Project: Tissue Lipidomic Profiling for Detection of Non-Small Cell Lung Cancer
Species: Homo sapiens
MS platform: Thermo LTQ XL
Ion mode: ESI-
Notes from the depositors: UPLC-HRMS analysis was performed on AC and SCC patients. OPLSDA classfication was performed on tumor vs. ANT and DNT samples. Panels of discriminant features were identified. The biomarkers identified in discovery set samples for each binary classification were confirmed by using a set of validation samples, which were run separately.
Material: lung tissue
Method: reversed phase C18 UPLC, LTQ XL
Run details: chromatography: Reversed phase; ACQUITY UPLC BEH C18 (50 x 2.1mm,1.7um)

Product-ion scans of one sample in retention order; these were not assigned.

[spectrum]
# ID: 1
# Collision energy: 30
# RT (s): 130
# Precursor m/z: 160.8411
m/z	Rel. Int.
159.8683	6
160.8130	7
160.8411	999
160.8685	7

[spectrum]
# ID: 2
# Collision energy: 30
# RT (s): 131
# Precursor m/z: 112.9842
m/z	Rel. Int.
68.9943	999
112.9842	54

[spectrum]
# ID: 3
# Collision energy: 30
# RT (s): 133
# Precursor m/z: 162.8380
m/z	Rel. Int.
65.0131	7
92.9944	7
118.9912	55
142.9914	12
162.8381	999

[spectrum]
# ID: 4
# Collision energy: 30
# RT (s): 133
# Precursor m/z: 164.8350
m/z	Rel. Int.
57.9743	5
66.0082	7
72.0077	8
93.0001	8
96.9680	5
121.0282	8
125.8718	10
136.9309	9
147.0441	18
149.0084	224
150.0081	5
157.8624	16
164.8351	999

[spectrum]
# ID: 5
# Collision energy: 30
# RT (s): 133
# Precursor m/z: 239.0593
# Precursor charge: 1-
m/z	Rel. Int.
68.9944	73
79.9917	13
91.0206	80
112.9842	440
126.9035	17
144.8705	608
148.8116	16
154.9913	18
170.9860	24
178.9920	22
193.0713	31
198.9821	29
198.9988	30
218.9872	19
223.0049	15
223.0278	999
223.0503	23
224.0280	101

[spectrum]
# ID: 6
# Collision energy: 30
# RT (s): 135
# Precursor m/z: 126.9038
m/z	Rel. Int.
125.8721	7
126.8799	226
126.9037	999

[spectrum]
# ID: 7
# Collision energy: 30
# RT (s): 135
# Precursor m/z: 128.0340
m/z	Rel. Int.
82.0283	28
84.0440	8
85.0281	8
128.0341	999

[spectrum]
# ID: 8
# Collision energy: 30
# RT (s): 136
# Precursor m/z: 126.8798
m/z	Rel. Int.
125.8721	9
126.8799	223
126.9037	999

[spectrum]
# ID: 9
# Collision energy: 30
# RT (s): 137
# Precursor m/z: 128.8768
m/z	Rel. Int.
58.9924	11
61.9868	7
64.0295	7
82.0283	36
84.0440	11
85.0280	23
88.0390	13
119.0429	8
128.8768	999

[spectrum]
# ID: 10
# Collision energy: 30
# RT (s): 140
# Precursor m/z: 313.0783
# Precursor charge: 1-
m/z	Rel. Int.
74.9892	44
91.0206	999
92.0201	21
92.9998	79
123.9006	17
126.9041	18
244.9834	23
272.9787	46
292.9828	72
297.0462	27

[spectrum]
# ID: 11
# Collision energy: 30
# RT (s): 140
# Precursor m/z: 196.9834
m/z	Rel. Int.
61.9870	47
78.9580	5
103.9189	20
103.9753	13
112.9842	7
118.9900	5
122.8926	5
123.9005	11
126.9039	22
130.9914	355
131.9949	9
141.9113	43
152.8926	23
152.9036	21
153.8988	51
160.8408	13
162.8380	31
176.9965	6
196.9836	999

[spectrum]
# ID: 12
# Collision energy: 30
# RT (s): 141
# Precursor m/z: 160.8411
m/z	Rel. Int.
160.8410	999
160.8686	6

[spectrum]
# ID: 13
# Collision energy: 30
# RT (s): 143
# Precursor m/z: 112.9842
m/z	Rel. Int.
68.9943	999
112.9843	55

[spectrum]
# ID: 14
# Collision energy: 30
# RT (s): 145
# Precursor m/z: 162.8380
m/z	Rel. Int.
65.0130	9
92.9942	10
118.9912	55
142.9915	10
162.8380	999

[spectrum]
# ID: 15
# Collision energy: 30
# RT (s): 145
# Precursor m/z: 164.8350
m/z	Rel. Int.
61.9868	5
66.0083	11
72.0078	7
125.8718	7
136.9311	5
147.0439	17
149.0089	19
157.8622	18
164.8350	999

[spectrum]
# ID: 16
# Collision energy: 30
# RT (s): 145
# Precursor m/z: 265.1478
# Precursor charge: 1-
m/z	Rel. Int.
68.9943	54
82.9344	22
96.9587	265
112.9843	235
126.9038	132
128.8998	26
152.9041	38
183.2211	22
204.9903	25
216.9904	30
220.8139	50
224.9962	34
237.8943	278
244.9842	64
265.1478	999

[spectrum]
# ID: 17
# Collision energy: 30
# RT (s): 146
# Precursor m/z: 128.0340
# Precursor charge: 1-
m/z	Rel. Int.
82.0283	25
84.0440	9
85.0281	10
128.0340	999

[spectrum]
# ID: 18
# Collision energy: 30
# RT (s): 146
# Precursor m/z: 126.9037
m/z	Rel. Int.
125.8729	10
126.8798	164
126.9037	999

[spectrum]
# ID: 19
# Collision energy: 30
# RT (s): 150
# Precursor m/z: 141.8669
m/z	Rel. Int.
65.0130	47
78.9986	51
89.0132	52
92.9944	94
114.0085	148
115.0286	197
117.0262	36
118.1580	39
141.8669	999

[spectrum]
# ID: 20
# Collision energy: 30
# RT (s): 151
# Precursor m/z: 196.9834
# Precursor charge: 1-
m/z	Rel. Int.
61.9870	37
68.9942	5
103.9189	7
103.9751	17
112.9843	16
123.9003	13
126.9036	22
130.9913	351
131.9945	7
141.9117	32
152.8932	10
152.9035	14
153.8987	36
160.8410	67
162.8382	152
176.9958	7
196.9835	999

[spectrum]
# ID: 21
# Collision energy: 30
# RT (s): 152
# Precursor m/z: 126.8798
m/z	Rel. Int.
125.8983	8
126.8799	162
126.9037	999

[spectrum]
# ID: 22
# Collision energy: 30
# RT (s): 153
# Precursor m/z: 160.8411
m/z	Rel. Int.
160.8410	999
160.8684	7

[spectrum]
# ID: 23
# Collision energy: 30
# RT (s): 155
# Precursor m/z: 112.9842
m/z	Rel. Int.
68.9943	999
112.9842	50

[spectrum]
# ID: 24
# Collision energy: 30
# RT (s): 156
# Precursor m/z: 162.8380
m/z	Rel. Int.
65.0130	9
92.9944	7
118.9912	74
142.9917	11
162.8380	999

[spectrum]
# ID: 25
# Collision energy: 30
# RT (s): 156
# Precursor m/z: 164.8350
m/z	Rel. Int.
57.9740	5
61.9870	7
66.0082	11
72.0074	8
121.0280	7
125.8722	8
136.9310	9
147.0437	23
149.0086	9
157.8620	15
164.8350	999

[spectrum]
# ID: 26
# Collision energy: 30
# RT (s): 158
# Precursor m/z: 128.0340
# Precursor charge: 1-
m/z	Rel. Int.
82.0283	28
84.0440	14
85.0281	10
128.0340	999

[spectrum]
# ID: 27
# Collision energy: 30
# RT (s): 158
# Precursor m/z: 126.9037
m/z	Rel. Int.
125.8721	6
126.8798	134
126.9037	999
127.0139	5

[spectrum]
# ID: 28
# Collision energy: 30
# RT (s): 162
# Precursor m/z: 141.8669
m/z	Rel. Int.
53.9747	44
78.9987	92
92.9944	159
114.0084	190
115.0289	261
141.8669	999

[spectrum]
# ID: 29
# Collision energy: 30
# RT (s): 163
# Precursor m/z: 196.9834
m/z	Rel. Int.
61.9869	40
65.0129	6
68.9943	10
103.9189	17
103.9753	37
112.9844	26
123.9006	10
126.9037	22
130.9914	350
131.9948	8
141.9113	36
152.8930	7
152.9037	10
153.8992	38
160.8409	9
162.8382	35
196.9836	999

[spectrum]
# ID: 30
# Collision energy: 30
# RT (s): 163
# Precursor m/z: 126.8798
m/z	Rel. Int.
125.8719	7
126.8798	127
126.9037	999

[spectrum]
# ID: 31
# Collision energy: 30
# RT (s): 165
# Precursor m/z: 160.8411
m/z	Rel. Int.
160.8132	6
160.8410	999
160.8688	5

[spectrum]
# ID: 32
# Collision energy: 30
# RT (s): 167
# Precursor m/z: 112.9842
m/z	Rel. Int.
68.9943	999
112.9842	57

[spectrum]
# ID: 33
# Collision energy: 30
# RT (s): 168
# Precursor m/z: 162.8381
m/z	Rel. Int.
65.0130	9
92.9944	6
118.9913	78
142.9915	7
162.8381	999

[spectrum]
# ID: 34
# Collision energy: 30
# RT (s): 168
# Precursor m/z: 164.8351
m/z	Rel. Int.
66.0083	18
72.0075	11
114.0631	5
121.0283	8
125.8715	13
147.0442	22
157.8616	21
164.8351	999

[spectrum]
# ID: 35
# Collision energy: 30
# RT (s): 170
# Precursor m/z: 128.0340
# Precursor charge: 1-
m/z	Rel. Int.
82.0283	30
84.0439	10
85.0278	6
128.0341	999

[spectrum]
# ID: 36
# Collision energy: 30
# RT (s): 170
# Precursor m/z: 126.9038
m/z	Rel. Int.
82.0282	5
126.9037	999

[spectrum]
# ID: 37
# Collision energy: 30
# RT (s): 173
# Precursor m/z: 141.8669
m/z	Rel. Int.
61.0217	48
65.0129	51
78.9987	76
89.0131	64
92.9943	115
98.0233	72
114.0083	205
115.0288	198
141.8669	999

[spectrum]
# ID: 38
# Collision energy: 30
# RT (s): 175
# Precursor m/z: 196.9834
m/z	Rel. Int.
61.9869	36
68.9942	11
101.9798	6
103.9190	10
103.9752	46
112.9843	26
123.9004	13
126.9037	24
130.9913	353
131.9945	9
141.9112	34
152.8932	8
152.9039	12
153.8988	37
160.8414	11
162.8375	24
196.9834	999

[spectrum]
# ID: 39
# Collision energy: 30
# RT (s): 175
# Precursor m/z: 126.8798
m/z	Rel. Int.
126.8798	118
126.9037	999

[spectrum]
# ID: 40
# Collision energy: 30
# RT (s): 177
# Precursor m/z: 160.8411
m/z	Rel. Int.
160.8410	999
160.8684	6
